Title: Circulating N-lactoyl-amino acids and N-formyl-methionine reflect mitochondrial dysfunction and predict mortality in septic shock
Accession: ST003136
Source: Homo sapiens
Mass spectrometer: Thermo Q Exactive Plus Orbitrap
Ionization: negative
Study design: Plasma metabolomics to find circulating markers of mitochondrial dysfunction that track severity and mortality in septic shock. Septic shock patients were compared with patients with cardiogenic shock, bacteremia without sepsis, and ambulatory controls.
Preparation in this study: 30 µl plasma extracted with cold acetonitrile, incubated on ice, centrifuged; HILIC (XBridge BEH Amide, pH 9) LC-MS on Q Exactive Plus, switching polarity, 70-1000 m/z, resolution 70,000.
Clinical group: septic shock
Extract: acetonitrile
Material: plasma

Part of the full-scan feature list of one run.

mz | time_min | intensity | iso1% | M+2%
118.031 | 4.16 | 2.7e5 | - | -
72.993 | 4.16 | 2.5e5 | - | -
328.153 | 4.16 | 2.3e5 | - | -
227.032 | 4.16 | 2.2e5 | - | -
207.087 | 4.18 | 4.0e5 | - | -
114.024 | 4.18 | 3.7e5 | - | -
291.996 | 4.18 | 1.7e5 | - | -
122.025 | 4.18 | 1.3e5 | - | -
154.062 | 4.19 | 3.2e5 | - | -
218.064 | 4.19 | 1.5e5 | - | -
157.123 | 4.19 | 1.4e5 | - | -
589.302 | 4.19 | 1.3e5 | - | -
224.068 | 4.19 | 1.2e5 | - | -
157.087 | 4.19 | 9.5e4 | - | -
280.071 | 4.21 | 6.9e5 | - | -
185.043 | 4.21 | 6.8e5 | - | -
214.077 | 4.21 | 5.2e5 | - | -
244.094 | 4.21 | 4.9e5 | - | -
427.218 | 4.21 | 3.6e5 | - | -
99.009 | 4.21 | 2.6e5 | - | -
415.249 | 4.21 | 2.6e5 | - | -
229.069 | 4.21 | 2.1e5 | - | -
115.077 | 4.21 | 2.1e5 | - | -
282.068 | 4.21 | 1.5e5 | - | -
270.798 | 4.21 | 1.3e5 | - | -
383.193 | 4.23 | 5.2e5 | - | -
221.006 | 4.23 | 4.3e5 | - | -
261.088 | 4.23 | 4.0e5 | - | -
273.171 | 4.23 | 3.1e5 | - | -
119.947 | 4.23 | 1.8e5 | - | -
229.049 | 4.23 | 1.5e5 | - | -
173.057 | 4.23 | 1.5e5 | - | -
210.842 | 4.23 | 1.1e5 | - | -
235.045 | 4.23 | 1.0e5 | - | -
129.017 | 4.23 | 8.9e4 | - | -
121.944 | 4.23 | 7.6e4 | - | -
192.998 | 4.23 | 6.3e4 | - | -
287.058 | 4.25 | 7.6e5 | - | -
259.155 | 4.25 | 7.3e5 | 11 | -
129.019 | 4.25 | 5.7e5 | - | -
339.166 | 4.25 | 5.1e5 | - | -
190.072 | 4.25 | 4.8e5 | - | -
103.076 | 4.25 | 3.8e5 | - | -
98.949 | 4.25 | 3.7e5 | - | -
286.062 | 4.25 | 2.3e5 | - | -
92.065 | 4.25 | 2.0e5 | - | -
293.014 | 4.25 | 1.5e5 | - | -
229.029 | 4.25 | 1.4e5 | - | -
553.229 | 4.25 | 1.3e5 | - | -
161.082 | 4.25 | 1.1e5 | - | -
493.147 | 4.25 | 1.1e5 | - | -
302.110 | 4.25 | 9.1e4 | - | -
332.184 | 4.25 | 8.1e4 | - | -
186.077 | 4.25 | 8.1e4 | - | -
103.046 | 4.25 | 7.2e4 | - | -
134.047 | 4.25 | 5.3e4 | - | -
113.061 | 4.25 | 4.6e4 | - | -
233.078 | 4.27 | 8.1e5 | 11 | -
143.046 | 4.27 | 5.2e5 | - | -
317.039 | 4.27 | 3.1e5 | - | -
295.140 | 4.27 | 3.0e5 | - | -
296.074 | 4.27 | 2.9e5 | - | -
212.091 | 4.27 | 2.2e5 | - | -
280.053 | 4.27 | 1.7e5 | - | -
592.125 | 4.27 | 1.5e5 | - | -
421.125 | 4.27 | 1.1e5 | - | -
188.093 | 4.27 | 9.0e4 | - | -
182.049 | 4.27 | 8.9e4 | - | -
137.892 | 4.27 | 8.8e4 | - | -
257.176 | 4.27 | 8.8e4 | - | -
319.037 | 4.27 | 8.7e4 | - | -
137.024 | 4.27 | 8.3e4 | - | -
455.229 | 4.27 | 7.9e4 | - | -
480.178 | 4.27 | 7.6e4 | - | -
293.139 | 4.27 | 6.7e4 | - | -
125.036 | 4.27 | 6.6e4 | - | -
108.902 | 4.27 | 6.6e4 | - | -
614.107 | 4.27 | 6.5e4 | - | -
115.051 | 4.27 | 5.8e4 | - | -
219.088 | 4.27 | 5.8e4 | - | -
231.046 | 4.27 | 5.3e4 | - | -
127.040 | 4.27 | 5.0e4 | - | -
157.051 | 4.27 | 4.0e4 | - | -
264.091 | 4.27 | 3.8e4 | - | -
541.266 | 4.29 | 8.1e5 | 27 | -
534.167 | 4.29 | 3.1e5 | - | -
91.051 | 4.29 | 3.0e5 | - | -
304.123 | 4.29 | 1.7e5 | - | -
210.089 | 4.29 | 1.0e5 | - | -
119.045 | 4.29 | 7.0e4 | - | -
301.609 | 4.29 | 7.0e4 | - | -
599.224 | 4.29 | 6.1e4 | - | -
280.097 | 4.29 | 5.6e4 | - | -
463.255 | 4.29 | 5.5e4 | - | -
153.031 | 4.31 | 6.6e5 | 7 | -
327.024 | 4.31 | 4.1e5 | - | -
301.021 | 4.31 | 3.4e5 | - | -
306.058 | 4.31 | 2.6e5 | - | -
201.088 | 4.31 | 2.3e5 | - | -
487.132 | 4.31 | 2.2e5 | - | -
